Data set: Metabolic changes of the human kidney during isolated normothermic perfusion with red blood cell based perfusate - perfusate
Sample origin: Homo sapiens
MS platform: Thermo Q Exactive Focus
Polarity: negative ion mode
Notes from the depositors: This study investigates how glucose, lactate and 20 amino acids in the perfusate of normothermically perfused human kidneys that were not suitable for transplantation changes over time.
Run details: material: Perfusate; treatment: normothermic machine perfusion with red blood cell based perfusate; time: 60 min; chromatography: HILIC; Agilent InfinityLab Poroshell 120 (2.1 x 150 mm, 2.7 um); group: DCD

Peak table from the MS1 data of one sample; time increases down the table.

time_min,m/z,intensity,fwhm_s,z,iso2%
3.69,228.993,7.0e4,47,-,-
3.69,439.970,6.5e4,29,-,-
3.69,236.799,5.2e4,24,-,-
3.69,231.803,4.7e4,20,-,-
3.69,220.065,3.1e4,31,-,-
3.70,208.845,5.7e4,39,-,-
3.70,162.934,4.7e4,27,-,-
3.71,232.801,3.9e4,6,-,-
3.71,233.799,3.6e4,27,-,-
3.71,380.014,1.5e5,50,-,-
3.71,337.034,8.1e4,23,-,-
3.71,268.801,7.0e4,29,-,-
3.71,230.801,5.8e4,23,-,-
3.71,437.973,5.5e4,36,-,-
3.73,134.937,4.3e4,11,-,-
3.73,174.023,3.5e4,32,-,-
3.73,232.801,3.4e4,4,-,-
3.74,157.027,4.4e4,28,-,-
3.75,214.022,7.6e4,43,-,-
3.75,347.047,3.4e4,22,-,-
3.75,382.011,1.1e5,45,-,-
3.75,299.080,4.4e4,32,-,-
3.76,261.087,2.9e5,27,-,-
3.76,263.084,1.0e5,28,-,-
3.76,299.061,4.2e4,25,-,-
3.77,112.084,3.4e4,6,-,-
3.78,232.801,3.8e4,9,-,-
3.82,264.107,3.3e4,44,-,-
3.83,192.034,8.6e4,37,-,-
3.83,188.093,4.5e4,39,-,-
3.83,167.837,3.7e4,24,-,-
3.85,255.823,5.1e4,23,-,-
3.85,228.804,4.5e4,20,-,-
3.85,189.113,6.6e4,26,-,-
3.85,134.938,3.2e4,3,-,-
3.86,214.028,1.2e5,52,-,-
3.86,182.028,5.8e4,35,-,-
3.86,257.820,5.2e4,24,-,-
3.86,134.853,4.7e4,15,-,-
3.86,177.022,3.7e4,42,-,-
3.89,259.821,5.8e4,20,-,-
3.90,126.031,4.8e4,33,-,-
3.91,157.036,5.1e4,23,-,-
3.91,151.028,4.4e4,11,-,-
3.91,261.822,6.6e4,22,-,-
3.91,151.040,3.8e4,112,-,-
3.92,260.819,3.4e4,22,-,-
3.92,213.074,3.0e4,4,-,-
3.93,263.818,4.1e4,20,-,-
3.95,112.083,4.3e4,16,-,-
3.95,258.822,4.7e4,24,-,-
3.97,117.056,1.8e5,50,-,-
3.97,172.073,1.2e5,30,-,-
3.97,119.986,4.0e4,46,-,-
3.97,113.049,1.6e5,32,-,-
3.97,153.868,6.3e4,45,-,-
3.98,155.865,4.6e4,43,-,-
4.02,181.072,8.3e4,40,-,-
4.03,263.945,3.0e4,35,-,-
4.03,112.084,4.3e4,4,-,-
4.03,134.938,4.0e4,7,-,-
4.04,125.024,2.2e5,34,1,-
4.05,265.942,3.3e4,30,-,-
4.05,110.036,4.1e4,34,-,-
4.05,167.837,3.9e4,7,-,-
4.06,112.020,4.2e4,5,-,-
4.06,134.853,3.8e4,10,-,-
4.06,179.902,5.1e4,51,-,-
4.06,216.025,4.2e4,50,-,-
4.07,211.977,1.4e5,31,-,-
4.08,177.905,7.3e4,53,-,-
4.09,81.046,6.2e4,110,-,-
4.09,124.984,4.0e4,45,-,-
4.10,105.019,3.9e4,4,-,-
4.11,121.944,1.7e5,65,-,-
4.15,174.887,5.7e4,61,-,-
4.19,304.078,3.5e4,74,-,-
4.20,209.129,3.2e4,148,-,-
4.21,331.918,3.1e4,26,-,-
4.21,201.035,8.8e4,59,-,-
4.21,105.019,4.0e4,2,-,-
4.23,199.038,2.5e5,75,-,-
4.23,432.151,9.3e4,44,-,-
4.24,105.019,3.9e4,2,-,-
4.25,204.924,3.5e4,74,-,-
4.28,330.919,9.9e4,29,-,-
4.28,105.019,3.5e4,3,-,-
4.30,407.033,6.1e4,86,-,-
4.30,134.061,3.2e4,37,-,-
4.32,241.046,6.1e4,21,-,-
4.36,126.905,3.8e4,101,-,-
4.38,105.019,4.0e4,11,-,-
4.39,96.986,8.7e4,322,-,-
4.40,85.999,1.1e5,310,-,-
4.41,127.001,1.3e5,28,-,-
4.42,316.890,5.5e4,78,-,-
4.44,166.054,1.6e5,66,-,-
4.45,323.058,3.9e4,16,-,-
4.49,105.019,4.1e4,2,-,-
4.52,94.980,2.7e5,65,-,-
